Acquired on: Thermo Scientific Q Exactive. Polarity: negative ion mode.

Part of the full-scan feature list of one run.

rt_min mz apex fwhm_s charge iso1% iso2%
2.62 221.874 3.8e4 8 - - -
2.63 396.348 4.2e5 6 1 31 -
2.63 225.062 4.2e5 14 1 13 -
2.63 76.970 3.8e5 29 - - -
2.63 225.007 3.4e5 10 - - -
2.63 473.384 3.3e5 6 1 27 -
2.63 269.212 2.2e5 6 1 19 -
2.63 501.415 2.1e5 6 - - -
2.63 283.080 2.0e5 6 - - -
2.63 242.176 1.8e5 4 - - -
2.63 164.035 1.3e5 6 - - -
2.63 450.092 1.2e5 6 - - -
2.63 376.074 1.1e5 3 - - -
2.63 299.259 1.1e5 7 - - -
2.63 526.090 1.0e5 3 - - -
2.63 524.111 7.4e4 8 - - -
2.63 450.060 7.2e4 7 - - -
2.63 416.022 6.5e4 5 - - -
2.63 537.201 6.4e4 6 - - -
2.63 305.024 6.3e4 6 - - -
2.63 581.049 5.6e4 9 - - -
2.63 316.057 5.1e4 7 - - -
2.63 327.094 4.9e4 4 - - -
2.63 161.108 4.6e4 12 - - -
2.63 226.061 4.4e4 15 - - -
2.63 295.122 4.4e4 3 - - -
2.63 196.025 4.4e4 11 - - -
2.63 113.024 3.9e4 4 - - -
2.64 93.001 2.0e5 5 - - -
2.64 92.021 1.7e5 4 - - -
2.64 317.072 1.6e5 5 - - -
2.64 357.014 1.5e5 7 - - -
2.64 185.154 1.3e5 6 - - -
2.64 431.032 1.2e5 5 - - -
2.64 487.400 9.1e4 5 - - -
2.64 505.051 8.9e4 2 - - -
2.64 349.055 7.8e4 3 - - -
2.64 120.045 6.7e4 4 - - -
2.64 324.181 5.8e4 3 - - -
2.64 122.975 5.7e4 6 - - -
